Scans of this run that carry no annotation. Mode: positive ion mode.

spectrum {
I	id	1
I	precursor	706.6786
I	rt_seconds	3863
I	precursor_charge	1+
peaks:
(184.0736) 189
(449.4347) 35
(453.3013) 51
(565.7794) 89
(579.5206) 238
(580.5123) 278
(630.7826) 568
(631.7092) 41
(632.5790) 20
(646.7289) 43
(648.7034) 999
(649.4966) 24
(660.1655) 21
(670.7197) 39
(671.8145) 54
(687.7644) 92
(688.7806) 345
(689.8629) 125
}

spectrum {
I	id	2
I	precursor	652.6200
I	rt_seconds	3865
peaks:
(95.0852) 407
(98.8521) 334
(105.8778) 324
(109.0311) 389
(133.0853) 523
(170.0810) 313
(184.0736) 360
(352.3904) 507
(499.3825) 318
(518.3925) 345
(634.6001) 999
}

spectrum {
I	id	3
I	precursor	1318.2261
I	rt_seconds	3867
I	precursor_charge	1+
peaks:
(505.4026) 76
(511.6180) 75
(517.3905) 86
(577.6325) 102
(670.5495) 69
(704.9579) 96
(712.3216) 103
(743.6570) 94
(795.7061) 169
(1063.4054) 70
(1137.1448) 89
(1143.9814) 95
(1173.2572) 95
(1176.8712) 153
(1242.2448) 162
(1254.7590) 145
(1257.9470) 229
(1259.2604) 367
(1274.3389) 215
(1300.2471) 999
(1301.3191) 308
(1301.9211) 88
}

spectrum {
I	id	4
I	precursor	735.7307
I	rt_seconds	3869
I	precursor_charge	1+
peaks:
(184.0477) 573
(185.0649) 111
(419.4206) 40
(479.5531) 68
(497.2921) 85
(550.6752) 47
(551.7186) 70
(594.8060) 111
(630.7055) 625
(648.6512) 999
(657.7183) 47
(675.7782) 52
(677.7666) 102
(679.6630) 40
(691.7917) 39
(692.6643) 52
(693.6997) 45
(699.9567) 71
(700.8062) 87
(716.8704) 106
(717.7924) 559
(718.7162) 328
}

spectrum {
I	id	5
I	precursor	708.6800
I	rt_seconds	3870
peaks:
(122.0189) 73
(184.0727) 999
(185.0766) 181
(227.1992) 230
(266.2845) 161
(423.0834) 70
(507.1715) 83
(551.3247) 108
}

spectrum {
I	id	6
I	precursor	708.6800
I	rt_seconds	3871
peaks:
(184.0678) 80
(563.6732) 39
(581.5491) 49
(582.5714) 45
(588.4285) 41
(610.5134) 105
(621.7014) 52
(631.7712) 66
(632.7417) 312
(647.7102) 81
(648.6219) 127
(649.7706) 75
(650.6874) 557
(651.7285) 44
(662.8219) 87
(663.6510) 179
(666.5548) 42
(672.7784) 46
(673.8051) 302
(689.7780) 437
(690.7556) 999
(691.7247) 619
}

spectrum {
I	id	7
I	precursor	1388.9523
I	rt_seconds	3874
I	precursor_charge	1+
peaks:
(482.5230) 142
(547.4565) 166
(610.5737) 224
(692.6431) 122
(725.9323) 232
(730.4550) 99
(770.5908) 142
(817.6406) 217
(825.5901) 889
(843.6626) 999
(868.8793) 104
(1024.9475) 199
(1051.0326) 116
(1052.3365) 152
(1184.8837) 149
(1194.9607) 108
(1199.3882) 166
(1229.1071) 143
(1239.1040) 235
(1297.1384) 169
(1345.1837) 117
(1371.3325) 174
}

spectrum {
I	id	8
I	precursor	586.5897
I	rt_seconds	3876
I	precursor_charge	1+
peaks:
(236.2636) 23
(264.2876) 999
(265.0765) 39
(568.5885) 45
(569.5620) 29
}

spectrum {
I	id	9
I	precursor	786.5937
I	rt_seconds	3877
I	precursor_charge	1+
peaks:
(184.0369) 999
(184.8279) 44
(391.3967) 35
(392.4146) 54
(393.3317) 42
(394.4322) 21
(395.4417) 33
(522.3459) 26
(601.6398) 61
(645.6562) 141
(726.7745) 30
(728.7874) 22
(767.8713) 45
(768.8058) 141
(769.7609) 21
}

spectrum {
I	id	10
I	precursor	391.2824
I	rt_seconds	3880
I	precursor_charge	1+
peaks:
(71.1018) 148
(113.1158) 346
(149.0425) 957
(167.0715) 194
(261.1439) 165
(279.1410) 999
(279.7544) 50
(373.4036) 33
}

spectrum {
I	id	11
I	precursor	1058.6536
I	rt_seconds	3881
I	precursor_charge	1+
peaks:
(471.4099) 224
(606.7577) 999
(607.6650) 557
(608.4534) 212
(678.3623) 204
(696.8351) 227
(750.7570) 256
(751.7141) 273
(769.8613) 192
(854.8187) 331
(961.0637) 331
(969.9606) 280
(973.7479) 507
(985.0491) 257
(998.1171) 311
(999.0078) 328
(1000.0509) 298
(1015.0861) 217
(1022.8125) 468
(1040.2594) 589
(1041.0984) 935
(1041.7446) 279
}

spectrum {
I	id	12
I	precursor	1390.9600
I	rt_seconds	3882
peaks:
(547.6146) 114
(548.6868) 73
(573.6229) 67
(615.3101) 85
(690.6412) 74
(715.7689) 88
(798.7955) 81
(800.5490) 88
(818.5106) 133
(825.5754) 334
(826.5520) 453
(843.5312) 768
(844.5021) 999
(869.6724) 89
(870.6270) 157
(1027.0365) 73
(1110.8647) 71
(1136.8602) 210
(1256.6010) 67
(1346.7572) 94
(1373.4448) 133
(1381.6499) 72
}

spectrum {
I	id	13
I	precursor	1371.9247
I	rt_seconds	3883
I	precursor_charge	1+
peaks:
(519.6883) 174
(549.6514) 166
(575.7264) 155
(688.7235) 189
(769.7244) 336
(824.5509) 199
(825.7324) 205
(850.9147) 387
(938.1219) 165
(954.2523) 170
(964.6475) 155
(1127.9037) 161
(1211.0635) 188
(1282.4846) 176
(1286.6415) 208
(1297.6781) 157
(1300.9297) 168
(1312.0089) 234
(1322.4279) 167
(1336.1313) 394
(1353.4222) 260
(1354.2567) 999
}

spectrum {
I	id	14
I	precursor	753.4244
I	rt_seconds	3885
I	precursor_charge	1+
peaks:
(340.0396) 177
(361.4095) 339
(379.3906) 999
(390.3478) 20
(697.6281) 53
(735.2280) 36
(736.3663) 411
}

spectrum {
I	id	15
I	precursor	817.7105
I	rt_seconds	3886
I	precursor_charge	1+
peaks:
(184.0349) 999
(185.0443) 22
(631.7368) 53
(632.6891) 477
(799.8436) 161
}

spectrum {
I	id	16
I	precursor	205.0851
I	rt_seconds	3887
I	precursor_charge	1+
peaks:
(99.0690) 46
(112.1176) 37
(120.9509) 23
(135.1297) 44
(145.1873) 47
(146.0470) 23
(146.9412) 46
(148.1019) 51
(149.0433) 999
(159.2079) 67
(161.1499) 43
(162.1751) 92
(163.1287) 404
(164.0907) 697
(188.1635) 35
(200.2262) 54
}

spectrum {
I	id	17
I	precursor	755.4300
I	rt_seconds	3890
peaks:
(181.1141) 29
(340.0481) 119
(340.9833) 93
(341.9895) 187
(361.3815) 381
(362.4229) 210
(363.4106) 227
(364.3092) 69
(365.2451) 39
(379.3935) 999
(380.4007) 557
(381.4059) 760
(390.3234) 25
(391.4206) 26
(392.3919) 36
(396.3559) 20
(695.5492) 100
(696.5806) 32
(736.1086) 21
(737.4534) 314
(738.4421) 851
}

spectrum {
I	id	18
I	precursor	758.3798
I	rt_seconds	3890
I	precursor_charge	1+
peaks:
(184.0268) 913
(281.0381) 847
(341.0845) 137
(355.1692) 127
(364.2624) 742
(390.3622) 62
(391.4254) 68
(392.3079) 610
(393.3320) 66
(395.4150) 216
(415.1284) 88
(420.4080) 138
(429.0971) 591
(503.1367) 999
(505.3248) 117
(617.6601) 213
(698.7075) 156
(699.6118) 58
(723.5780) 60
(739.8855) 196
(740.7642) 501
(741.5754) 86
}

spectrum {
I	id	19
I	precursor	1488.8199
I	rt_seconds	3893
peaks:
(828.7664) 612
(859.7876) 471
(867.5446) 528
(872.5702) 363
(893.2184) 652
(912.0029) 418
(1124.3877) 336
(1188.1434) 428
(1217.0533) 381
(1255.3992) 367
(1298.3284) 351
(1381.7552) 621
(1395.3286) 451
(1400.5033) 377
(1403.9889) 450
(1412.4756) 617
(1420.5217) 521
(1428.3230) 358
(1429.3486) 640
(1446.7423) 514
(1456.2716) 518
(1471.0472) 999
}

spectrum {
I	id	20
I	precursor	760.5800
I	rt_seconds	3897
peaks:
(184.0620) 999
(184.8106) 36
(281.0674) 36
(283.0778) 24
(431.1174) 24
(504.3698) 32
(505.2253) 50
(619.7178) 46
(741.8054) 26
(742.8389) 72
(743.8561) 26
(760.5719) 291
}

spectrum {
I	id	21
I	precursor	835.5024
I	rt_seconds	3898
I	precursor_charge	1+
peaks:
(98.9748) 77
(120.9655) 45
(124.9373) 95
(142.9478) 103
(146.9813) 435
(184.0732) 109
(207.9990) 36
(252.2664) 38
(264.2680) 262
(265.2709) 108
(292.2989) 162
(293.3016) 109
(463.2174) 232
(464.2209) 296
(465.2332) 108
(466.2367) 65
(467.2911) 35
(473.9971) 33
(612.6048) 102
(652.5976) 999
(747.4872) 115
(748.4918) 916
}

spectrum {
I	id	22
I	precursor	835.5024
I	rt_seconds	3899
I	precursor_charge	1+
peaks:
(264.2940) 24
(435.4211) 23
(436.5036) 39
(652.7184) 52
(654.8137) 63
(655.8311) 76
(657.8249) 29
(673.8839) 28
(747.7498) 42
(748.6903) 433
(775.5751) 45
(776.6995) 999
(777.7076) 25
(779.9685) 36
(792.8566) 31
(817.7589) 57
(818.7539) 26
}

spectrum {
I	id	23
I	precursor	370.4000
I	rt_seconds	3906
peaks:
(195.0169) 86
(216.2738) 556
(282.3362) 75
(295.0975) 37
(310.3542) 21
(329.0810) 175
(352.4344) 999
(353.1573) 160
}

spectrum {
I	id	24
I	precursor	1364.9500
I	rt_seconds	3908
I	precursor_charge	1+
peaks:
(611.3919) 247
(843.6201) 243
(865.6931) 268
(874.7023) 348
(986.2240) 290
(1001.0542) 252
(1073.0505) 238
(1082.8829) 242
(1133.2263) 347
(1156.4126) 245
(1175.3265) 249
(1235.3165) 552
(1243.1134) 472
(1263.8953) 308
(1279.8983) 958
(1293.7250) 241
(1302.0544) 316
(1305.2233) 353
(1305.8615) 624
(1321.4353) 422
(1329.2734) 334
(1347.7983) 999
}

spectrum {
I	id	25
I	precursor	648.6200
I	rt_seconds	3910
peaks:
(121.1010) 24
(252.2682) 292
(264.2681) 999
(265.2715) 56
(280.2993) 22
(282.2787) 207
(292.2994) 82
(384.3829) 40
(618.6177) 52
(630.6169) 128
(631.6212) 20
(648.6222) 60
}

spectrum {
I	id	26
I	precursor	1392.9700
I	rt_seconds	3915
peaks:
(522.6215) 116
(575.7157) 206
(576.5688) 119
(790.6802) 100
(799.5605) 556
(800.5509) 662
(817.4670) 661
(818.5392) 499
(819.4436) 89
(825.5361) 195
(826.5914) 203
(827.6104) 229
(828.6388) 179
(843.5393) 413
(844.5520) 246
(845.5903) 392
(846.6042) 311
(853.6680) 614
(854.7177) 419
(871.6587) 536
(872.6764) 999
(900.6401) 112
}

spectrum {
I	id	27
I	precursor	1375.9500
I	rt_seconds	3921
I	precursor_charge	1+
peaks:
(576.7133) 153
(690.3308) 152
(735.8872) 185
(764.8958) 191
(773.5134) 247
(800.7023) 172
(886.0632) 283
(1037.6602) 192
(1080.1965) 174
(1091.7595) 208
(1107.0804) 176
(1121.9026) 275
(1199.5846) 196
(1202.1436) 248
(1286.7699) 316
(1291.1594) 286
(1313.0492) 469
(1314.6731) 252
(1316.3568) 175
(1334.3351) 153
(1358.3453) 999
(1365.3378) 430
}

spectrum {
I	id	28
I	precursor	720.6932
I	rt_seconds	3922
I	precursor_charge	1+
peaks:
(95.0854) 20
(124.9995) 21
(184.0729) 999
(310.3086) 29
(328.3200) 34
(702.6743) 50
}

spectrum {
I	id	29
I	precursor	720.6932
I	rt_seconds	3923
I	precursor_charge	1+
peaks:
(184.0935) 170
(450.4399) 65
(451.4058) 98
(454.3748) 26
(576.8020) 23
(577.5862) 75
(579.6660) 324
(580.6339) 47
(593.6761) 47
(594.5049) 96
(605.7009) 77
(621.9734) 26
(644.8707) 78
(660.7302) 56
(661.6959) 49
(662.8091) 279
(684.9095) 79
(685.8314) 107
(688.7445) 29
(701.7704) 90
(702.8524) 999
(703.7874) 237
}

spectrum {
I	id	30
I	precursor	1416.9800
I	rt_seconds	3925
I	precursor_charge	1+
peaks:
(547.5178) 185
(575.5618) 115
(745.6563) 50
(825.4983) 588
(826.5223) 60
(827.5165) 51
(843.5332) 769
(844.7826) 61
(851.1609) 48
(852.4254) 57
(853.5555) 503
(868.4957) 82
(869.6737) 127
(870.8975) 126
(871.5607) 999
(1140.7955) 50
(1163.8856) 85
(1202.8605) 50
(1358.3966) 42
(1372.4363) 57
(1398.7898) 48
(1399.5276) 109
}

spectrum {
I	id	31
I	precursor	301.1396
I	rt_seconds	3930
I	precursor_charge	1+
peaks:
(240.2316) 13
(245.0780) 14
(282.3145) 25
(283.1080) 5
(283.3179) 8
(301.1401) 999
}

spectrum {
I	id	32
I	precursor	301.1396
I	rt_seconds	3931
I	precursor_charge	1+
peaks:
(109.1048) 37
(140.1309) 57
(155.0897) 95
(195.2214) 50
(199.1173) 51
(213.1378) 56
(217.1785) 67
(218.1934) 78
(221.2389) 52
(226.2618) 64
(227.2750) 47
(241.2795) 133
(242.0392) 63
(244.2304) 188
(245.1478) 128
(254.1770) 94
(255.1981) 96
(256.2867) 83
(259.2104) 173
(265.2023) 48
(283.3182) 999
(284.3029) 209
}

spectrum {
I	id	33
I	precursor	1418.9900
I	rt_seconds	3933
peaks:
(547.6340) 138
(548.6296) 93
(575.6138) 108
(576.6001) 103
(689.5661) 44
(717.5714) 43
(825.5880) 460
(826.6135) 442
(827.6423) 39
(842.8785) 57
(843.5728) 758
(844.5876) 834
(845.6188) 111
(846.8081) 57
(852.6929) 40
(853.6581) 333
(854.6610) 548
(870.6531) 59
(871.5779) 584
(872.5782) 999
(1164.9469) 79
(1401.2007) 40
}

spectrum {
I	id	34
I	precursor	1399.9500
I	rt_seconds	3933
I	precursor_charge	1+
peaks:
(547.6577) 115
(548.6284) 147
(549.6486) 131
(550.5551) 173
(551.8112) 164
(575.5650) 82
(576.6749) 214
(577.6815) 161
(578.6556) 84
(821.6315) 120
(822.6442) 248
(823.5741) 812
(824.5903) 999
(825.6455) 453
(826.5632) 89
(847.5457) 83
(849.7487) 197
(850.6654) 573
(851.6451) 747
(852.6846) 933
(853.6736) 317
(1382.1879) 196
}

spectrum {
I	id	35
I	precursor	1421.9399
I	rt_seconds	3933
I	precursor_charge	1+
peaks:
(95.0853) 63
(97.1010) 23
(109.1009) 29
(121.1009) 35
(123.1165) 22
(135.1164) 44
(149.1321) 23
(176.9917) 32
(195.0021) 26
(237.2206) 62
(256.9579) 100
(265.2518) 24
(274.9685) 999
(547.4706) 145
(573.4861) 308
(575.5013) 336
(601.5174) 132
(847.4483) 22
}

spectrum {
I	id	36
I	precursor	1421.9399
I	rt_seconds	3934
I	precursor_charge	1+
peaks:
(547.5624) 146
(573.6005) 332
(574.2240) 20
(575.6105) 359
(601.6307) 149
(821.5543) 378
(829.5920) 45
(831.6382) 43
(847.5681) 999
(848.6210) 37
(849.5948) 989
(875.5892) 426
}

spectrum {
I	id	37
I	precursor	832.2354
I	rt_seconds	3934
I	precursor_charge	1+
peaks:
(149.0446) 310
(167.0551) 122
(184.0730) 175
(185.0766) 20
(221.0841) 373
(225.0426) 193
(239.0947) 246
(281.0507) 260
(285.0092) 262
(295.1027) 22
(299.0612) 517
(341.0172) 120
(344.9760) 103
(355.0695) 999
(359.0278) 282
(373.0803) 21
(400.9839) 77
(415.0357) 224
(418.9944) 72
(429.0880) 62
(489.0553) 22
}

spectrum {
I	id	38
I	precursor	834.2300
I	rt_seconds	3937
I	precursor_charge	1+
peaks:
(149.0444) 616
(167.0548) 246
(221.0838) 526
(222.0839) 147
(225.0421) 273
(239.0941) 335
(281.0504) 335
(283.0471) 145
(285.0083) 328
(287.0054) 128
(299.0607) 599
(300.0615) 211
(301.0581) 227
(341.0160) 148
(355.0690) 999
(356.0691) 506
(357.0663) 716
(359.0274) 302
(360.0272) 171
(361.0250) 184
(415.0345) 180
(417.0335) 224
}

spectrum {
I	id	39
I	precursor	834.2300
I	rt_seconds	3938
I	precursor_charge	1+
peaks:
(221.0788) 51
(266.9888) 114
(268.0484) 48
(269.0257) 57
(281.0772) 260
(282.0721) 115
(283.1529) 141
(341.0443) 48
(343.1109) 38
(355.1064) 999
(356.1128) 562
(357.1065) 741
(429.2381) 130
(430.2888) 65
(431.2049) 118
(503.1618) 101
(504.2141) 82
(505.1697) 204
(579.2572) 69
(747.7631) 77
(791.8287) 100
(817.3224) 60
}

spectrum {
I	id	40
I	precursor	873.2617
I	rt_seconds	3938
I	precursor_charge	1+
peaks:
(184.0949) 447
(185.0726) 72
(351.2775) 69
(576.6948) 107
(588.6433) 75
(589.5391) 59
(593.2417) 65
(597.5162) 117
(619.3267) 160
(631.7902) 57
(674.0830) 64
(687.8986) 999
(688.8348) 677
(699.9222) 54
(769.8444) 66
(786.7434) 73
(788.6439) 70
(799.2817) 81
(813.0101) 97
(838.1729) 63
(854.9934) 532
(855.9277) 417
}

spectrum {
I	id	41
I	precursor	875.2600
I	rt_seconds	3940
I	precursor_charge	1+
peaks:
(184.1664) 146
(593.3198) 99
(599.2896) 168
(601.6804) 999
(621.4514) 69
(689.7377) 155
(690.7782) 146
(712.9447) 143
(716.1138) 86
(733.7811) 95
(787.6674) 136
(788.7778) 107
(790.1068) 78
(790.9567) 98
(791.7084) 84
(815.8560) 210
(816.8257) 102
(838.6865) 107
(840.6556) 114
(856.8757) 487
(857.9584) 392
(861.6515) 159
}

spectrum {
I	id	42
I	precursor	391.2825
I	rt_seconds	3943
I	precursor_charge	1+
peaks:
(71.0618) 146
(113.0914) 339
(149.0216) 999
(167.0111) 219
(261.0279) 236
(279.1424) 997
(373.2652) 32
}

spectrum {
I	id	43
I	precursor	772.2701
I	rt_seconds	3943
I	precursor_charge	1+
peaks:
(149.0446) 576
(167.0551) 237
(184.0730) 170
(207.0314) 24
(209.0111) 42
(221.0840) 999
(225.0425) 827
(227.0215) 48
(239.0946) 666
(281.0505) 290
(285.0090) 34
(295.1027) 344
(299.0611) 514
(313.1131) 73
(355.0693) 136
(359.0279) 23
(369.1211) 150
(631.5640) 21
}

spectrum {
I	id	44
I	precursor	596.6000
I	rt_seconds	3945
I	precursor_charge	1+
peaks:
(95.0854) 26
(252.2680) 38
(264.2678) 33
(265.2514) 21
(270.2783) 57
(282.2785) 689
(300.2891) 999
(310.3097) 143
(312.3253) 131
(328.3203) 207
(340.3566) 624
(560.5746) 32
(578.5842) 116
}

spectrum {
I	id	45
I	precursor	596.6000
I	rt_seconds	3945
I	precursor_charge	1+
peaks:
(282.3361) 43
(300.3453) 176
(328.3792) 42
(340.4190) 999
(341.0696) 69
(578.7286) 111
}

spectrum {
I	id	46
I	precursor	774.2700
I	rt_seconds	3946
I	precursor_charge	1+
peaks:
(149.0444) 660
(151.0412) 99
(167.0549) 277
(184.0727) 226
(221.0837) 999
(222.0840) 218
(223.0799) 218
(225.0422) 840
(226.0424) 209
(227.0383) 214
(239.0943) 580
(240.0947) 158
(241.0908) 164
(281.0502) 236
(283.0475) 113
(295.1021) 261
(296.1027) 100
(297.0992) 133
(299.0605) 411
(300.0609) 158
(301.0582) 183
(355.0688) 87
}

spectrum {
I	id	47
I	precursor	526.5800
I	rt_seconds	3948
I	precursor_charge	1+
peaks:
(507.8454) 362
(508.7570) 28
(526.5878) 999
}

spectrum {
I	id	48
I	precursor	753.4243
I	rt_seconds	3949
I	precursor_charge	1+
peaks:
(340.0400) 232
(361.3812) 337
(363.2686) 54
(364.3679) 57
(379.4373) 999
(390.2806) 229
(391.3791) 164
(392.4380) 23
(654.6270) 30
(655.7152) 24
(693.6202) 44
(694.6237) 51
(695.6554) 32
(696.6833) 197
(697.6641) 205
(709.5393) 190
(710.6875) 96
(717.9440) 21
(723.5402) 27
(734.9738) 125
(735.9631) 390
(736.5726) 360
}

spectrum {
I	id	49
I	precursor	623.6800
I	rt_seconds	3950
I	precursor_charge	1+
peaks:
(203.1576) 37
(267.2916) 358
(268.2756) 301
(295.3436) 28
(300.3748) 122
(323.3812) 434
(324.3725) 399
(325.3436) 35
(339.3870) 37
(352.4328) 36
(369.4506) 347
(511.3565) 29
(536.6859) 152
(539.8813) 35
(563.7194) 28
(567.6370) 126
(577.8510) 34
(591.7364) 33
(593.8329) 43
(604.7783) 132
(605.7488) 999
(606.7360) 208
}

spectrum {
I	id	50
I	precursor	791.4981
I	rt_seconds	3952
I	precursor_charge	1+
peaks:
(184.0342) 22
(322.0128) 86
(417.4800) 259
(434.8889) 28
(435.5041) 494
(605.6636) 127
(606.6337) 999
(607.5931) 20
(761.6760) 38
(772.8134) 33
(773.9421) 95
(774.6212) 90
}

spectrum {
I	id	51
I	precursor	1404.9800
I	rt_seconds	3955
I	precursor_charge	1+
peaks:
(547.5325) 144
(724.8027) 182
(755.0471) 176
(796.5704) 381
(818.5732) 207
(843.6935) 188
(857.6949) 462
(903.3265) 177
(947.2380) 196
(1045.3629) 165
(1057.2419) 318
(1092.0367) 206
(1106.1737) 176
(1123.2847) 349
(1260.1959) 141
(1271.9919) 295
(1285.0905) 365
(1329.1522) 179
(1345.5865) 171
(1349.0698) 147
(1387.1003) 999
(1387.8256) 663
}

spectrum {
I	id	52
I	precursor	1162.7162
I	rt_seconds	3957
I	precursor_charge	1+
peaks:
(308.2870) 198
(438.4089) 316
(463.4078) 243
(509.4048) 248
(527.6595) 214
(571.3604) 275
(577.2875) 440
(677.8650) 242
(825.7159) 812
(826.6063) 525
(850.9677) 195
(857.9103) 268
(897.1990) 263
(904.1260) 211
(907.8196) 629
(976.1146) 283
(994.0425) 259
(1031.9457) 189
(1076.4878) 235
(1109.6416) 193
(1146.2585) 999
(1147.3149) 432
}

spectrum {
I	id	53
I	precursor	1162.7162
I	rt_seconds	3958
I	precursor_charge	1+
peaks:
(456.3682) 286
(484.3865) 332
(515.4683) 249
(551.0632) 239
(553.4045) 269
(585.6602) 426
(602.6545) 266
(604.6636) 570
(659.0139) 530
(768.8953) 230
(838.8247) 287
(908.7905) 213
(935.2240) 244
(992.0460) 253
(1001.0370) 280
(1091.1256) 330
(1102.1899) 551
(1103.0352) 532
(1105.2137) 283
(1133.5754) 255
(1144.9775) 999
(1145.7484) 251
}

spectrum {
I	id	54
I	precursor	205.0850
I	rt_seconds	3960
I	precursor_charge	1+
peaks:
(95.0327) 44
(104.0892) 220
(105.1076) 89
(109.0434) 47
(115.0814) 27
(119.0362) 31
(121.1275) 30
(148.0777) 111
(149.1256) 999
(162.0905) 49
(163.1756) 345
(164.0647) 329
(169.1149) 45
(172.0849) 21
(177.2056) 81
(188.1942) 226
}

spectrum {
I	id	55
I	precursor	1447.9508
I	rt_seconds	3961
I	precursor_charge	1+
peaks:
(573.5872) 332
(574.5828) 252
(575.6523) 279
(576.6474) 199
(599.6094) 225
(600.6152) 170
(601.6322) 315
(602.6445) 249
(821.5510) 82
(822.6757) 79
(847.5848) 999
(848.5947) 723
(849.6101) 609
(850.6088) 447
(855.7234) 58
(872.6315) 68
(873.6481) 683
(874.6344) 495
(875.6503) 979
(876.6200) 649
(901.6503) 104
(902.6163) 99
}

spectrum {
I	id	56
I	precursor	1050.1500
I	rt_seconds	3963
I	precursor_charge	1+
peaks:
(268.2992) 25
(296.3305) 21
(524.5754) 500
(525.5787) 999
(526.5821) 494
}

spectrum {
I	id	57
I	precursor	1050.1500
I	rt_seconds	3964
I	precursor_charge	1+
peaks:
(524.7747) 548
(525.7211) 999
(526.6749) 503
}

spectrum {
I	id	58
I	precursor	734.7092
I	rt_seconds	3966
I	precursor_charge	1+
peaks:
(184.0112) 999
(184.9681) 86
(437.4312) 59
(463.3752) 68
(465.5628) 46
(491.5533) 91
(519.5720) 56
(549.5170) 54
(593.6609) 71
(608.7241) 49
(636.6899) 39
(658.7351) 279
(673.6598) 66
(674.7087) 65
(676.7148) 385
(677.8839) 39
(698.6287) 56
(699.6804) 91
(715.9791) 187
(716.7894) 499
(717.7554) 399
(719.2156) 47
}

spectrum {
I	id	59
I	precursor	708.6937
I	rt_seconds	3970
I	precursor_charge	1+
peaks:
(409.4197) 52
(411.4912) 46
(439.4258) 237
(465.4888) 63
(467.5564) 80
(482.6649) 178
(493.5635) 56
(519.5530) 48
(522.6715) 50
(581.4691) 44
(621.7532) 71
(632.7769) 327
(648.7297) 75
(649.8154) 64
(650.7860) 565
(651.7427) 86
(652.6761) 134
(672.6787) 48
(673.8102) 111
(689.8724) 74
(690.7837) 999
(691.7727) 403
}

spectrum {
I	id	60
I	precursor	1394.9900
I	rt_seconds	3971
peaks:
(573.5036) 651
(791.6072) 340
(792.9714) 244
(819.5065) 424
(820.4011) 458
(821.6261) 444
(828.5990) 452
(846.5941) 791
(848.6417) 471
(849.5475) 308
(872.4595) 286
(874.7734) 999
(965.7665) 308
(1014.3160) 269
(1127.2301) 291
(1263.3865) 315
(1335.3177) 548
(1359.2147) 258
(1362.8491) 278
(1376.5555) 458
(1377.6052) 840
(1385.4059) 320
}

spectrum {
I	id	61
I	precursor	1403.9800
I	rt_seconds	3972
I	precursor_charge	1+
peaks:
(543.4435) 425
(553.4850) 300
(566.6371) 296
(740.5379) 319
(783.5640) 368
(828.9175) 299
(829.7902) 604
(843.6731) 306
(847.6370) 309
(857.7175) 311
(878.7324) 293
(912.1307) 348
(925.4075) 289
(988.1494) 311
(989.3842) 476
(1181.6099) 712
(1188.1921) 410
(1201.8278) 367
(1219.2301) 477
(1345.9729) 999
(1366.7560) 383
(1386.0404) 778
}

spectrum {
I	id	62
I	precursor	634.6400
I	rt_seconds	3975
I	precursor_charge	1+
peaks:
(95.0854) 37
(109.1008) 31
(121.1012) 26
(135.1165) 23
(252.2678) 95
(253.2713) 117
(254.2741) 40
(264.2678) 730
(265.2711) 999
(266.2735) 281
(268.2993) 45
(282.2784) 138
(283.2818) 223
(284.2838) 87
(368.3881) 50
(369.3915) 33
(370.3944) 22
(616.6324) 112
(634.6370) 135
}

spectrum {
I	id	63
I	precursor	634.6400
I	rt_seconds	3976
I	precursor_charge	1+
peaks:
(264.2662) 245
(265.2511) 386
(266.2445) 146
(282.2334) 25
(283.2551) 38
(604.7264) 149
(614.8104) 21
(615.9547) 68
(616.7245) 999
(617.4822) 90
}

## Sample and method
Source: Homo sapiens
Mass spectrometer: LTQ Orbitrap Velos
Extract: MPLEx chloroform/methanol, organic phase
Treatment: mock infection
Material: primary human airway epithelial cells
Method: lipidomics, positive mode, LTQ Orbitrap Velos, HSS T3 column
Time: 48 h
Dataset: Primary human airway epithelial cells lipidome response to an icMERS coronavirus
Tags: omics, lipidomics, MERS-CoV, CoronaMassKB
